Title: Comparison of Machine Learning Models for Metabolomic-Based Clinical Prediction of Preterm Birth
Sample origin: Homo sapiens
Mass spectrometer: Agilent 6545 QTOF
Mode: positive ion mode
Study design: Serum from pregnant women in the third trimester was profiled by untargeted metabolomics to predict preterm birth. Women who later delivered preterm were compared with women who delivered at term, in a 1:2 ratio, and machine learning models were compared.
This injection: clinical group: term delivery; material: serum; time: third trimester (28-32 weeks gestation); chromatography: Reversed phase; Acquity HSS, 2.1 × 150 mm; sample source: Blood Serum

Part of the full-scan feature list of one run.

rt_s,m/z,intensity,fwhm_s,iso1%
281,243.115,5.7e2,4,-
281,233.115,2.2e3,3,-
281,149.552,5.7e2,3,-
281,400.220,5.5e2,4,-
281,719.408,1.6e3,18,50
281,672.879,1.1e3,14,-
282,286.237,1.9e3,3,21
282,283.151,1.7e3,6,18
282,678.396,1.1e3,16,-
282,109.101,6.2e2,6,-
282,169.086,2.6e3,4,-
282,217.143,1.7e3,3,-
282,261.157,1.5e3,3,-
282,289.102,1.3e3,3,-
282,350.225,1.2e3,10,50
282,699.441,1.1e3,8,44
282,291.080,5.8e2,4,-
283,397.159,3.4e3,4,14
283,229.107,3.4e3,3,12
283,163.549,1.4e3,3,-
283,728.413,1.3e3,9,62
283,719.910,9.9e2,10,80
283,622.355,8.8e2,20,48
283,143.036,7.9e2,4,-
283,283.007,7.8e2,3,-
283,285.005,7.7e2,3,-
283,162.559,7.1e2,3,-
283,733.423,6.7e2,22,-
283,671.875,5.5e2,8,79
283,386.204,3.6e3,3,19
283,143.117,2.1e3,3,-
283,471.736,1.6e3,3,53
283,564.356,7.0e2,3,-
283,531.801,6.3e2,8,-
283,211.131,1.9e3,4,-
283,223.110,1.8e3,4,-
283,120.081,1.8e3,4,-
283,250.144,9.9e2,4,-
283,697.425,6.0e2,15,-
284,335.136,6.2e2,3,-
284,238.180,1.8e3,4,-
284,265.121,1.3e3,3,-
284,172.133,6.3e2,8,-
284,615.347,5.6e2,14,63
284,789.464,9.8e2,15,-
284,727.909,6.5e2,8,-
285,194.115,2.5e3,12,-
285,830.476,1.4e3,13,-
285,784.449,1.3e3,10,-
285,587.336,7.5e2,11,-
285,840.484,5.6e2,14,-
285,784.950,5.5e2,9,-
285,790.953,5.5e2,14,-
285,301.162,5.4e2,10,-
285,677.398,3.0e3,12,-
285,774.942,1.4e3,9,87
285,279.096,1.2e3,3,-
285,283.114,9.2e2,8,-
285,216.100,8.3e2,3,-
285,257.089,5.9e2,3,-
285,734.422,5.8e2,18,-
285,726.415,6.4e2,15,74
286,168.138,2.1e3,3,12
286,323.094,1.1e3,3,-
286,592.345,1.1e3,7,39
286,775.946,7.3e2,11,55
286,727.410,7.1e2,11,-
286,427.741,6.4e2,10,49
286,839.481,1.3e3,12,-
286,405.759,1.2e3,11,-
286,783.947,1.2e3,11,-
286,329.156,9.0e2,6,-
286,289.161,7.4e2,9,-
286,416.750,6.0e2,12,-
287,218.115,1.2e3,4,-
287,783.445,5.4e2,15,-
287,495.275,5.3e2,4,-
287,126.593,1.4e3,3,-
287,231.099,1.3e3,7,-
287,414.235,9.7e2,19,-
287,261.070,7.9e2,4,-
287,121.088,2.6e3,3,-
287,234.148,9.0e2,3,-
287,642.869,7.0e2,12,-
287,781.950,5.5e2,14,-
287,680.390,5.4e2,16,-
288,179.068,3.5e3,17,-
288,830.978,1.1e3,11,98
288,886.010,9.7e2,11,-
288,782.944,6.6e2,12,-
288,122.096,5.6e2,9,-
288,229.141,5.5e2,11,-
288,132.039,5.4e2,4,-
288,391.193,1.2e3,7,-
288,655.279,1.1e3,3,58
288,127.074,9.9e2,6,-
288,839.982,9.3e2,11,-
288,120.044,8.5e2,3,-
288,449.838,6.4e2,3,63
288,791.997,5.3e2,7,-
289,211.143,1.8e3,3,-
289,122.059,1.8e3,4,-
289,895.516,1.1e3,10,-
289,219.099,9.8e2,5,-
289,189.050,9.5e2,3,-
289,951.050,8.1e2,11,-
289,112.533,7.1e2,3,-
289,753.937,7.1e2,12,-
289,643.371,5.9e2,14,-
289,406.260,5.8e2,12,-
289,791.798,5.4e2,5,-
289,161.058,3.1e3,3,-
289,197.079,3.1e3,3,-
289,666.270,1.0e3,4,66
289,949.548,5.5e2,17,-
289,165.089,1.9e3,4,-
289,260.139,1.4e3,3,-
289,197.116,1.1e3,4,-
289,886.512,1.1e3,10,-
289,942.045,8.3e2,11,-
289,698.404,7.8e2,12,-
289,429.268,6.5e2,3,-
289,110.059,5.7e2,3,-
289,638.383,5.5e2,24,-
290,272.185,2.3e3,4,-
290,215.126,1.2e3,5,-
290,580.345,1.2e3,4,33
290,95.086,8.4e2,6,-
290,263.125,6.5e2,5,-
290,788.466,1.6e3,15,-
290,538.809,1.4e3,15,-
290,181.084,3.6e3,7,-
290,613.339,2.7e3,3,26
290,318.164,1.7e3,3,38
290,594.344,1.6e3,15,31
290,895.015,1.1e3,10,-
290,950.549,9.7e2,11,57
290,453.256,7.6e2,3,-
290,203.066,6.8e2,6,-
290,887.013,6.8e2,9,-
290,837.483,6.3e2,15,-
290,698.905,6.2e2,9,-
291,233.114,9.8e2,6,-
291,455.262,7.2e2,3,-
291,151.075,5.6e2,4,-
291,791.457,5.4e2,16,-
291,273.130,1.8e3,4,-
291,847.508,1.5e3,18,-
291,941.544,1.1e3,14,-
291,517.328,5.7e2,17,-
291,894.014,5.4e2,17,110
291,957.573,2.2e3,17,-
291,945.565,1.8e3,15,-
291,201.112,6.9e2,5,-
291,472.785,5.4e2,13,-
292,754.439,6.1e2,13,-
292,461.794,5.6e2,12,-
292,98.975,9.7e2,3,-
292,942.547,7.7e2,14,-
292,185.117,5.8e2,7,-
292,101.059,5.8e2,3,-
292,98.044,1.5e3,3,-
292,247.055,1.4e3,5,-
292,317.156,1.3e3,9,-
292,483.275,1.2e3,12,55
292,271.060,9.3e2,3,-
293,958.575,1.2e3,18,-
293,461.293,1.1e3,13,-
293,200.060,9.6e2,4,-
293,472.284,7.1e2,13,-
293,188.143,6.0e2,5,-
293,846.506,3.2e3,18,-
293,229.104,2.9e3,6,12
293,372.225,1.2e3,3,-
293,809.473,6.6e2,14,101
293,997.077,6.4e2,12,-
293,352.164,1.6e3,4,24
293,226.113,5.7e2,7,-
293,528.319,5.7e2,17,-
294,140.107,1.2e3,4,-
294,162.089,1.1e3,3,-
294,227.088,6.6e2,6,-
294,315.134,5.8e2,4,-
294,844.490,5.5e2,24,-
294,153.055,2.5e3,3,-
294,539.312,1.1e3,15,34
294,899.533,1.1e3,15,-
294,182.087,6.9e2,8,-
294,583.351,5.7e2,17,84
295,649.877,1.4e3,14,-
295,167.107,1.1e3,7,-
295,997.580,9.1e2,12,63
295,281.185,8.0e2,4,-
295,516.827,7.8e2,13,-
295,233.079,3.2e3,3,12
295,601.351,5.4e2,18,-
295,221.078,1.9e3,4,-
295,483.288,1.2e3,2,26
295,703.413,1.0e3,11,-
295,594.844,8.8e2,16,-
295,527.818,6.7e2,13,-
296,199.131,7.7e2,4,-
296,243.120,3.9e3,6,12
296,340.177,1.8e3,3,28
296,572.360,7.9e2,14,-
296,199.094,3.3e3,3,-
296,650.381,1.2e3,15,-
296,657.369,9.7e2,3,35
296,900.530,7.9e2,18,-
297,178.087,5.8e2,4,-
297,186.112,5.6e2,4,-
297,109.064,3.5e3,4,-
297,169.086,3.3e3,4,11
297,490.321,2.2e3,3,-
297,329.156,1.2e3,4,-
297,124.534,1.2e3,4,-
297,435.218,8.3e2,6,-
298,288.033,1.3e3,3,-
298,275.125,6.4e2,7,-
298,136.075,5.6e2,4,-
298,183.101,9.1e2,5,-
298,238.143,7.7e2,3,-
298,639.387,5.8e2,17,-
298,265.104,1.7e3,5,-
298,121.089,7.2e2,4,-
298,140.596,7.0e2,3,-
298,359.166,6.9e2,3,-
298,920.538,6.7e2,11,96
299,140.094,4.0e3,3,-
299,465.266,2.1e3,5,22
299,210.110,8.5e2,4,-
299,251.089,6.2e2,5,-
299,566.329,5.5e2,4,-
299,705.913,1.1e3,16,-
299,814.481,8.1e2,13,53
300,165.089,1.8e3,3,-
300,281.099,1.8e3,4,-
300,211.132,9.2e2,7,-
300,627.894,6.3e2,13,98
300,636.371,7.5e2,17,-
300,271.115,1.9e3,5,-
300,196.094,1.1e3,4,-
300,976.573,6.3e2,11,-
301,207.099,2.7e3,4,13
301,705.412,1.6e3,15,-
301,817.482,8.4e2,15,41
301,760.945,1.4e3,13,111
301,175.073,1.1e3,4,-
301,691.413,7.2e2,22,57
301,213.110,1.3e3,5,-
301,372.225,7.9e2,3,-
301,747.439,6.1e2,17,-
301,650.879,5.6e2,17,-
302,109.101,3.2e3,4,10
302,105.033,1.5e3,3,-
302,872.013,1.4e3,13,-
302,706.414,6.9e2,18,-
302,816.480,1.8e3,14,-
302,362.190,1.4e3,3,38
302,219.062,8.1e2,3,-
302,153.091,3.0e3,8,12
303,171.101,1.3e3,8,-
303,188.128,8.8e2,4,-
303,712.418,5.6e2,17,70
303,361.182,1.4e3,8,-
303,125.541,1.2e3,4,-
303,155.070,1.1e3,5,-
303,257.099,1.0e3,4,-
303,215.127,1.0e3,4,-
303,114.091,9.6e2,4,-
303,167.038,7.2e2,4,-
303,872.515,1.6e3,14,30
303,816.980,1.4e3,12,-
303,802.480,5.4e2,24,77
304,247.094,2.5e3,3,16
304,245.116,6.3e2,4,-
304,199.094,2.2e3,3,-
304,873.015,8.2e2,14,-
304,158.063,5.9e2,5,-
304,188.070,5.8e2,4,-
305,219.099,2.1e3,3,-
305,984.582,5.5e2,17,-
305,928.048,1.4e3,12,63
305,983.081,1.1e3,13,-
305,244.107,8.9e2,3,-
305,534.347,6.7e2,4,-
305,768.454,5.8e2,13,-
306,177.089,1.6e3,4,-
306,317.156,1.5e3,3,-
306,279.083,9.1e2,3,-
306,104.044,6.1e2,6,-
306,253.140,2.1e3,22,-
306,927.548,1.5e3,13,-
306,934.552,5.8e2,15,86
306,823.485,5.4e2,15,90
306,232.985,1.8e3,8,-
306,983.582,1.4e3,13,65
306,124.557,1.1e3,6,-
306,509.292,1.1e3,6,29
306,199.131,6.4e2,4,-
306,990.587,5.4e2,15,-
307,145.070,3.2e3,7,-
307,384.203,1.1e3,3,37
307,879.521,5.8e2,15,-
307,189.089,2.9e3,3,-
307,267.994,7.9e2,8,-
307,213.146,3.7e3,3,10
308,125.096,1.2e3,9,-
308,167.106,8.7e2,5,-
308,261.071,5.5e2,3,-
308,287.146,1.4e3,23,-
309,483.292,8.2e2,3,-
309,594.360,7.0e2,4,-
309,228.121,6.8e2,4,-
309,241.104,4.2e3,4,12
310,157.133,2.0e3,3,-
310,251.088,1.6e3,3,-
310,109.101,1.5e3,4,-
310,300.216,8.4e2,3,-
311,247.094,3.2e3,4,13
311,269.099,2.2e3,3,18
311,139.112,5.4e2,5,-
311,256.164,5.4e2,4,-
311,583.328,1.4e3,3,26
312,252.128,2.4e3,8,-
312,249.109,2.8e3,6,16
312,291.112,1.9e3,12,-
312,271.061,1.7e3,3,-
312,406.215,1.1e3,4,46
312,150.091,9.7e2,6,-
312,165.103,5.6e2,4,-
312,209.115,2.2e3,13,-
312,164.104,1.8e3,3,-
312,240.122,9.2e2,4,-
312,131.085,6.7e2,3,-
313,405.208,1.3e3,8,-
313,267.156,1.2e3,4,-
313,187.084,6.2e2,3,-
313,135.044,9.6e2,4,-
313,553.318,8.1e2,5,-
313,107.513,6.2e2,3,-
313,210.065,4.2e3,3,-
313,212.062,1.3e3,3,-
313,436.259,1.1e3,7,-
313,249.132,5.6e2,4,-
314,263.125,2.9e3,3,13
314,211.102,7.3e2,2,-
314,194.117,1.6e3,4,-
314,217.107,8.7e2,4,-
315,317.192,3.8e3,9,-
315,312.144,5.9e2,4,-
315,316.172,1.1e3,5,-
315,123.057,9.3e2,10,-
315,731.756,7.0e2,3,71
315,135.080,6.7e2,6,-
316,698.784,4.2e3,3,71
316,717.758,4.0e3,3,73
316,720.767,3.6e3,4,68
316,207.159,1.6e3,11,-
316,736.732,5.7e2,4,85
316,205.083,2.6e3,5,-
316,725.743,9.2e2,4,86
316,299.182,8.9e2,6,-
316,728.747,7.0e2,3,70
316,283.114,3.3e3,4,13
316,222.110,6.6e2,5,-
317,297.130,1.2e3,5,-
317,243.120,1.1e3,8,-
317,428.229,9.3e2,3,35
317,321.130,1.2e3,11,-
317,296.154,8.7e2,9,-
318,279.120,2.3e3,9,15
318,386.240,9.8e2,4,-
318,221.078,6.7e2,2,-
318,497.308,6.1e2,7,-
318,231.158,3.4e3,3,-
318,206.115,1.4e3,3,-
318,144.062,7.0e2,4,-
318,208.130,2.4e3,5,-
319,253.105,3.4e3,7,14
319,343.172,3.4e3,6,21
319,186.149,6.9e2,9,-
319,329.156,9.7e2,7,-
320,239.127,2.3e3,4,-
320,288.126,7.2e2,4,-
320,479.281,4.5e3,7,18
320,449.234,1.3e3,7,-
320,450.242,1.1e3,4,-
320,218.094,5.3e2,3,-
321,223.094,4.3e3,8,-
321,267.156,2.6e3,4,15
321,245.114,1.0e3,4,-
321,327.177,7.8e2,10,-
321,231.023,3.1e3,3,-
321,265.104,1.3e3,6,-
322,197.079,2.4e3,4,-
322,325.125,2.0e3,3,-
323,293.135,2.3e3,10,-
323,250.074,8.0e2,9,-
323,249.109,3.1e3,5,18
